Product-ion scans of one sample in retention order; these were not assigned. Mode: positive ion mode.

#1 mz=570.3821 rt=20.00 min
355.2610 [999]
371.2581 [966]
374.2678 [577]
396.1889 [567]
395.1914 [506]
519.3315 [469]
552.2808 [408]
335.2325 [394]
341.2016 [366]
491.2633 [356]

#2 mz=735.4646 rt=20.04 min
515.3600 [999]
516.3578 [357]
718.4089 [186]
465.3188 [145]
719.4341 [131]
126.0527 [128]
371.2507 [108]
138.0542 [96]
353.2475 [72]
733.4346 [70]

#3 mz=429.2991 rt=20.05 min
353.2485 [999]
384.1491 [678]
409.2777 [346]
356.2565 [337]
301.2295 [241]
335.2510 [238]
372.2530 [238]
427.2773 [235]
109.0904 [232]
381.1988 [226]

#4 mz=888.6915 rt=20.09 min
818.6609 [999]
800.6385 [846]
465.3275 [763]
764.6183 [711]
781.6155 [667]
412.2348 [646]
355.2631 [619]
413.2499 [559]
799.6299 [545]
836.6727 [545]

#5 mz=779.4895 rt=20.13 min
559.3875 [999]
560.3852 [403]
762.4574 [255]
126.0529 [174]
763.4603 [140]
337.2266 [73]
561.4009 [71]
138.0564 [52]
375.1778 [51]
353.2399 [44]

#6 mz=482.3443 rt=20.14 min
355.2640 [999]
447.3091 [967]
429.2989 [934]
353.2444 [575]
448.3106 [329]
373.2741 [316]
356.2629 [303]
371.2570 [256]
337.2513 [225]
430.3068 [221]

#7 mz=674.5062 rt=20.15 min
657.4702 [999]
447.3195 [930]
465.3253 [719]
355.2554 [676]
535.4672 [427]
291.2117 [396]
448.3062 [368]
349.2631 [348]
356.2621 [302]
658.4842 [300]

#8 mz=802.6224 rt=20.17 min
712.5671 [999]
713.5704 [944]
694.5594 [921]
731.5732 [825]
695.5508 [817]
730.5784 [652]
714.5704 [448]
732.5789 [344]
109.0981 [297]
749.5804 [283]

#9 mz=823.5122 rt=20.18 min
603.4062 [999]
604.4087 [863]
605.4047 [335]
126.0570 [212]
807.4974 [199]
806.5214 [116]
808.4966 [92]
433.2054 [69]
127.0570 [61]
788.5779 [52]

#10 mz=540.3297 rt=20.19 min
540.3262 [999]
371.2537 [587]
150.0531 [386]
355.2665 [281]
353.2432 [246]
372.2477 [136]
522.4368 [126]
373.2825 [112]
505.2995 [87]
538.2916 [82]

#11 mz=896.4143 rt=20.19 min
413.1924 [999]
540.3256 [578]
335.1232 [512]
506.2957 [495]
373.2731 [471]
431.1721 [471]
491.4058 [454]
484.2342 [438]
143.1016 [413]
506.1670 [413]

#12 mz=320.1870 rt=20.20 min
105.0554 [999]
290.0785 [794]
130.0679 [747]
117.0685 [738]
287.1347 [635]
303.1848 [607]
302.2311 [570]
273.1497 [523]
301.2264 [430]
121.0910 [392]

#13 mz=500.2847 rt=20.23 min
449.2724 [999]
353.2390 [964]
464.2720 [583]
446.2657 [509]
402.2760 [508]
335.2285 [401]
420.2798 [380]
305.2115 [337]
250.1024 [301]
324.1637 [271]

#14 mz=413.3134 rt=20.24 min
358.2734 [999]
271.2045 [729]
357.2823 [514]
369.2427 [501]
359.2721 [483]
394.2267 [193]
395.3006 [177]
340.2636 [172]
105.0587 [145]
411.2258 [129]

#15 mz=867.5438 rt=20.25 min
648.4265 [999]
851.5055 [557]
649.4595 [354]
647.4431 [325]
453.2937 [283]
852.5018 [244]
138.0523 [216]
413.3192 [216]
437.2231 [191]
447.2129 [170]

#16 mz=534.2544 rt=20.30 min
345.1528 [999]
327.1446 [578]
517.2230 [453]
431.1887 [447]
155.0686 [235]
534.2527 [191]
346.1550 [186]
413.1730 [131]
518.2230 [121]
432.1975 [89]

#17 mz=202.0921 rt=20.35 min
130.0629 [999]
103.0513 [715]
129.0440 [136]
116.0499 [133]
144.0702 [113]
103.8698 [45]
131.0983 [43]

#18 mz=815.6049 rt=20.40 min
387.2881 [999]
369.2781 [809]
388.2932 [541]
370.2792 [502]
405.2992 [190]
406.3023 [147]
389.2924 [102]
337.2521 [90]
371.2782 [78]
319.2375 [64]

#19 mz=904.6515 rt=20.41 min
466.3199 [999]
441.3409 [750]
369.2751 [719]
440.3332 [641]
370.2903 [624]
465.3216 [615]
467.3247 [522]
371.2678 [470]
889.6254 [408]
387.2840 [380]

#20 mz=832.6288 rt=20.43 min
369.2751 [999]
440.3357 [992]
441.3376 [810]
370.2788 [672]
387.2890 [590]
388.2908 [410]
445.2918 [245]
405.2987 [213]
442.3380 [193]
406.3040 [148]

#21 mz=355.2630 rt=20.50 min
355.2603 [999]
337.2498 [422]
319.2369 [112]
338.2561 [108]
105.0626 [104]
107.0836 [41]
285.2129 [25]
131.0832 [25]
279.2052 [22]
267.1977 [21]

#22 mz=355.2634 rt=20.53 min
355.2596 [999]
337.2490 [657]
338.2537 [176]
319.2408 [118]
105.0664 [101]
119.0820 [60]
107.0825 [51]
311.2397 [51]
279.2069 [38]
285.2171 [35]

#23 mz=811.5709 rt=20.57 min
385.2732 [999]
386.2765 [632]
403.2838 [161]
387.2792 [129]
367.2632 [98]
404.2873 [96]
353.2471 [84]
335.2359 [73]
368.2672 [60]
336.2407 [57]

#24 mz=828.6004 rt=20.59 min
438.3208 [999]
439.3233 [663]
385.2720 [575]
386.2759 [352]
440.3264 [155]
353.2470 [72]
335.2370 [70]
387.2770 [62]
367.2619 [55]
354.2498 [43]

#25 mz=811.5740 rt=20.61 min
385.2732 [999]
386.2766 [625]
403.2840 [158]
404.2885 [106]
387.2783 [99]
367.2612 [83]
353.2460 [82]
335.2364 [78]
368.2656 [52]
421.2954 [52]

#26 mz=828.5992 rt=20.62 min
438.3210 [999]
439.3243 [680]
385.2733 [608]
386.2763 [410]
440.3262 [141]
353.2455 [95]
335.2364 [85]
367.2618 [80]
387.2783 [69]
354.2501 [62]

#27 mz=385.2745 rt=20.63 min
385.2718 [999]
335.2342 [160]
367.2635 [144]
353.2458 [128]
368.2696 [48]
105.0672 [45]
336.2397 [39]
119.0800 [39]
354.2524 [32]
265.1922 [25]

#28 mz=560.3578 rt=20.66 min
355.2626 [999]
356.2652 [233]
373.2720 [188]
120.0421 [98]
374.2712 [56]
560.3550 [54]
385.2735 [44]
357.2703 [32]

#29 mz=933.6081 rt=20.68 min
356.2671 [999]
355.2600 [954]
373.2691 [427]
374.2833 [332]
357.2640 [296]
375.2924 [200]
544.3210 [116]
337.2484 [85]
546.2919 [82]
545.3450 [78]

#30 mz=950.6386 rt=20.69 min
561.3560 [999]
356.2654 [815]
560.3542 [700]
355.2628 [677]
562.3610 [447]
565.3069 [159]
357.2632 [129]
373.2722 [118]
374.2706 [73]
563.3562 [69]

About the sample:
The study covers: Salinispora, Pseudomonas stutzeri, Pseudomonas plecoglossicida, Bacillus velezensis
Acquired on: micrOTOF-Q II
Preparation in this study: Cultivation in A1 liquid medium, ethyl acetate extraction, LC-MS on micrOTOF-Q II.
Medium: A1 liquid medium
Extract: ethyl acetate
Material: culture extract
Project: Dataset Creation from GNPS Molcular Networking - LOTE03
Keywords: Marine, Bacteria
